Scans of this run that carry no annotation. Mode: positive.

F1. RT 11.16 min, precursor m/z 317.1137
strong (>30%): 317.1143
weak (<5%): 59.0622 89.1133 102.0920 102.1301 128.9590 142.0821 168.9407 212.9238 256.9484 256.9636 256.9834 258.2657 282.2469 282.2688 299.1584 299.2749 300.1509 300.2365 300.2756

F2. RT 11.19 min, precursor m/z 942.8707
strong (>30%): 643.6004 645.6146 942.8745
medium (5-30%): 601.5186 669.6153 671.6284 925.8564
weak (<5%): 575.5013 577.5166

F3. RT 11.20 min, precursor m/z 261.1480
strong (>30%): 98.9757 149.1291 159.0362
medium (5-30%): 93.0712 99.9766 99.9855 135.1147 139.9989 151.1005 158.9922 160.0324 187.1249 201.0201 226.1432 242.9346 242.9640 243.0963
weak (<5%): 201.0651

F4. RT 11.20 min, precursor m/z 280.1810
strong (>30%): 149.0234 150.0267
medium (5-30%): 205.0855 206.0891
weak (<5%): 121.0280 122.0310

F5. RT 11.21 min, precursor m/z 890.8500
strong (>30%): 617.5844 890.8409
medium (5-30%): 575.5043 591.5616 593.5858 603.5344 619.6049
weak (<5%): 563.5387 577.5120 589.5481 590.5164 605.5516 605.5702 610.5834 645.6170 647.6451 805.5531 808.5623 832.5674 873.7839 873.8303 873.9147

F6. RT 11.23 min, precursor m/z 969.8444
strong (>30%): 670.6111 671.6321 672.6370 952.8740
medium (5-30%): 599.5060 600.5078 602.5214 603.5410 604.5423 624.5705 669.6019
weak (<5%): 576.4971 601.5179 674.6521 696.6266 698.6417 909.8737

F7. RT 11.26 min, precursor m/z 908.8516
strong (>30%): 908.8588
medium (5-30%): 579.5441 607.5663 635.5976 663.6303
weak (<5%): 523.4706 551.5081 604.5191 606.5488 607.5981 608.5589 626.5093 649.6042 663.6738 785.1165 848.5480 905.8657 905.9061

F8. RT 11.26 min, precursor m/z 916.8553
strong (>30%): 916.8419
medium (5-30%): 612.8939 617.5816 619.6003 643.6025 899.8453
weak (<5%): 59.0616 551.4940 573.4954 577.5175 577.5485 603.5312 605.5497 611.8872 613.8824 617.5532 617.6043 621.6117 643.5421 645.6094 834.6299 899.9772

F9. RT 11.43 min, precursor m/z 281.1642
strong (>30%): 149.0235 150.0267 151.0286
medium (5-30%): 206.0891 207.0921 281.1656
weak (<5%): 121.0278 122.0325 205.0871

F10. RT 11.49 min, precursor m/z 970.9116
strong (>30%): 970.9021
medium (5-30%): 671.6307 673.6470 697.6344 953.8890
weak (<5%): 369.3474 577.5172 601.5007 601.5250 621.2800 647.6450 669.6042 675.6537 699.6467 868.8904 905.6501

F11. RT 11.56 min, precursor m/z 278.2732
strong (>30%): 149.0225 158.0116
medium (5-30%): 98.9755 205.0849 218.0748
weak (<5%): 218.0341

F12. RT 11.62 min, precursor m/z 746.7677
strong (>30%): 447.4907 746.7743
medium (5-30%): 184.0742 464.5141 564.8011 729.7407 729.7625
weak (<5%): 97.1013 111.1181 125.1305 137.1336 263.2217 277.2297 281.2471 300.2875 415.0002 624.8185 626.8575 686.4116 702.8589 703.4896 711.7394

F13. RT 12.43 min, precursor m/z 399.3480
strong (>30%): 317.1139 381.3129
medium (5-30%): 59.0628 88.1127 145.1004 173.0951 199.0713 226.9988 250.9790 256.9676 278.9368 299.1627 301.1446 319.2079 338.9660 339.1531 382.3636
weak (<5%): 128.9532 159.1208 175.1139 294.9471 363.3114

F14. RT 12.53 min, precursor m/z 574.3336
strong (>30%): 149.0228 205.0855 279.1584
weak (<5%): 296.1856

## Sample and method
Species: Homo sapiens
Clinical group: normoglycemic
Neuropathy: present
Method: reversed-phase LC-MS positive mode QTOF
Material: plasma
Project: Metabolomics Workbench ST000743 - GNPS - Metabolomics of bariatric weight loss
Keywords: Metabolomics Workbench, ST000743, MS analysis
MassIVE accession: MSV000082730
